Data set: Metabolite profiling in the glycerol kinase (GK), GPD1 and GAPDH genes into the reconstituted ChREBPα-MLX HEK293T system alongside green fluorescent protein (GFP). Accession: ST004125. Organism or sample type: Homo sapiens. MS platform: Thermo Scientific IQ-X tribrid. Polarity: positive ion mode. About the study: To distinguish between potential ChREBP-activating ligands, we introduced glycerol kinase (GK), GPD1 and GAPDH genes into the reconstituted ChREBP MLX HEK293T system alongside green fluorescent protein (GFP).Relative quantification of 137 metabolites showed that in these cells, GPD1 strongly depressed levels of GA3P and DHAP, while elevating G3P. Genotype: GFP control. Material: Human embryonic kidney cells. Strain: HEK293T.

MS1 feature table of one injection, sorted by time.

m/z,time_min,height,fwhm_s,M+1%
307.060,10.43,4.2e4,8,-
248.077,10.43,4.0e4,16,-
788.812,10.43,3.9e4,14,-
306.094,10.46,4.2e5,8,10
681.001,10.46,2.0e5,9,13
263.088,10.46,8.5e4,9,-
204.033,10.48,2.5e5,13,6
186.022,10.48,2.1e5,11,8
823.989,10.48,1.3e5,8,-
404.000,10.48,4.6e4,9,-
341.004,10.51,6.1e5,9,6
232.028,10.51,1.5e5,11,-
845.959,10.51,1.1e5,8,29
522.989,10.51,5.4e4,8,-
521.948,10.51,4.5e4,9,-
112.051,10.54,1.8e5,14,-
258.663,10.54,1.1e5,11,34
358.031,10.54,5.6e4,8,-
223.083,10.54,3.5e4,9,-
258.111,10.56,1.8e5,20,11
285.198,10.59,1.1e5,14,26
287.994,10.59,4.5e4,8,-
267.108,10.59,3.7e4,17,-
424.103,10.62,4.7e5,8,17
266.116,10.62,1.1e5,16,-
164.128,10.64,6.2e4,14,-
353.004,10.64,5.0e4,9,-
387.261,10.64,4.7e4,11,-
482.138,10.69,8.3e4,11,21
405.011,10.75,6.2e5,8,11
422.037,10.75,9.5e4,8,-
598.069,10.77,3.0e5,8,17
364.204,10.77,2.3e5,10,43
618.999,10.77,1.0e5,8,-
581.043,10.77,6.1e4,8,-
603.024,10.77,5.4e4,10,-
192.123,10.80,6.4e4,16,-
206.143,10.80,4.0e4,10,-
309.166,10.83,5.8e4,19,-
406.147,10.85,3.8e4,8,-
116.073,10.88,4.4e4,27,-
114.068,10.91,4.6e4,27,-
392.131,10.91,4.0e4,10,-
561.953,10.93,9.2e4,11,-
390.960,10.93,5.3e4,10,-
643.945,10.93,4.0e4,10,-
563.979,10.96,6.1e5,10,27
545.968,10.96,5.9e5,10,25
562.995,10.96,7.1e4,10,-
152.057,10.96,4.2e4,11,-
583.925,10.96,4.2e4,10,-
399.901,11.04,5.0e4,13,57
203.165,11.04,3.8e4,13,-
204.148,11.06,2.1e5,13,-
158.129,11.06,8.4e4,11,-
147.113,11.09,1.0e5,17,-
203.136,11.09,3.7e4,11,-
258.111,11.12,2.7e5,6,-
146.118,11.12,2.1e5,6,-
133.074,11.12,4.8e4,11,-
212.044,11.12,3.9e4,6,-
129.102,11.14,3.9e4,43,-
188.176,11.17,2.9e5,35,10
160.076,11.17,1.3e5,22,10
100.112,11.17,1.2e5,102,-
371.266,11.17,1.1e5,11,19
177.103,11.17,5.8e4,21,-
198.711,11.17,3.7e4,78,-
238.637,11.20,7.0e4,11,-
186.137,11.20,5.9e4,11,-
248.143,11.25,1.9e5,13,10
144.928,11.25,4.0e4,29,-
198.209,11.28,1.3e5,208,-
137.071,11.28,5.9e4,16,-
418.908,11.28,4.3e4,11,53
338.526,11.30,7.8e4,10,56
345.251,11.30,5.0e4,11,-
176.876,11.30,4.0e4,30,-
744.590,11.38,7.6e4,13,-
744.955,11.38,6.3e4,10,-
744.864,11.38,6.0e4,16,-
160.902,11.38,5.6e4,32,-
189.152,11.38,5.4e4,10,-
94.930,11.38,4.9e4,33,-
437.915,11.38,3.6e4,13,58
233.655,11.41,3.3e5,14,26
130.086,11.41,2.1e5,13,6
818.948,11.41,5.6e4,13,51
819.049,11.41,5.5e4,14,-
190.158,11.41,5.4e4,11,-
819.249,11.41,4.9e4,16,-
144.138,11.41,4.4e4,11,-
744.773,11.44,8.0e4,16,-
189.168,11.44,6.1e4,11,-
744.499,11.44,5.1e4,11,-
818.848,11.44,4.4e4,8,69
220.647,11.46,1.5e5,14,-
146.165,11.46,1.1e5,27,-
744.681,11.46,8.0e4,14,-
819.149,11.46,5.2e4,18,-
745.046,11.49,3.8e4,10,-
475.054,11.52,7.7e4,8,-
244.166,11.52,4.6e4,11,-
70.065,11.54,2.4e5,17,-
174.124,11.54,6.1e4,9,-
214.647,11.57,2.3e5,12,19
221.149,11.57,5.5e4,19,-
162.113,11.59,2.4e5,6,-
258.110,11.59,2.0e5,6,-
191.139,11.59,1.3e5,14,-
250.082,11.59,9.1e4,14,-
234.077,11.59,8.0e4,14,-
85.076,11.59,6.4e4,17,-
146.118,11.59,5.7e4,6,-
116.075,11.59,3.5e4,22,-
286.056,11.62,3.7e5,8,12
276.072,11.62,3.2e5,8,9
258.061,11.62,1.5e5,8,10
260.186,11.62,1.0e5,9,-
228.113,11.62,6.2e4,11,-
80.519,11.62,6.0e4,8,-
228.087,11.62,5.9e4,12,-
80.520,11.62,5.6e4,8,-
660.174,11.62,5.4e4,6,-
240.051,11.62,5.0e4,8,-
360.060,11.62,4.1e4,6,-
194.045,11.62,3.8e4,8,-
665.129,11.64,4.5e5,8,26
367.136,11.64,3.7e5,8,13
681.103,11.64,2.8e5,8,25
194.085,11.64,2.2e5,14,7
190.108,11.64,1.6e5,14,9
322.055,11.64,9.7e4,8,-
540.144,11.64,8.6e4,6,-
425.141,11.64,8.5e4,8,-
703.085,11.64,7.9e4,9,27
247.094,11.64,7.8e4,12,-
719.059,11.64,7.6e4,9,-
571.122,11.64,7.1e4,9,27
555.148,11.64,6.6e4,9,-
322.095,11.64,5.3e4,8,-
492.184,11.64,4.4e4,6,-
116.073,11.64,4.1e4,30,-
212.056,11.64,3.8e4,8,-
250.051,11.67,4.3e5,14,8
322.069,11.67,1.9e5,9,-
343.235,11.67,1.9e5,12,18
266.056,11.67,1.6e5,14,-
779.430,11.67,1.4e5,16,-
714.562,11.67,1.3e5,19,93
587.126,11.67,8.7e4,9,14
571.152,11.67,8.1e4,11,-
228.089,11.67,6.3e4,14,-
349.118,11.67,5.1e4,12,-
122.081,11.67,5.0e4,17,-
228.110,11.67,4.2e4,12,-
114.068,11.67,3.8e4,46,-
779.521,11.70,1.3e5,19,-
779.612,11.70,1.1e5,24,-
779.794,11.70,7.4e4,19,-
382.016,11.70,6.4e4,12,-
714.979,11.70,6.3e4,24,-
779.339,11.70,6.1e4,28,-
172.121,11.70,5.5e4,11,-
397.990,11.70,5.1e4,12,-
714.394,11.70,4.8e4,19,-
857.472,11.70,4.5e4,22,-
277.095,11.70,3.7e4,16,-
714.728,11.72,1.5e5,28,-
779.703,11.72,1.1e5,17,-
714.478,11.72,8.7e4,24,177
715.062,11.72,5.2e4,17,-
857.272,11.72,5.2e4,20,-
421.175,11.72,4.3e4,43,-
714.645,11.75,1.7e5,22,-
187.127,11.75,1.0e5,36,-
857.372,11.75,4.0e4,17,-
373.246,11.78,1.4e5,13,18
779.886,11.78,6.2e4,13,-
857.572,11.80,3.6e4,28,-
988.531,11.88,3.7e4,8,-
213.640,11.91,4.3e5,13,19
144.102,11.94,3.6e5,14,8
72.081,11.94,1.3e5,35,-
485.309,11.96,7.2e4,10,27
188.140,11.99,3.5e5,13,9
428.038,11.99,6.0e4,10,-
98.097,11.99,5.3e4,14,-
199.132,12.04,1.5e5,13,19
162.113,12.07,1.1e5,8,-
144.928,12.07,4.6e4,37,-
146.165,12.10,1.3e5,40,-
255.098,12.15,3.2e5,16,12
186.124,12.15,1.4e5,13,17
160.902,12.15,7.1e4,40,-
114.070,12.15,3.6e4,62,-
176.876,12.18,4.9e4,38,-
162.113,12.20,1.3e5,19,-
278.863,12.36,1.4e5,8,-
262.889,12.36,7.1e4,8,-
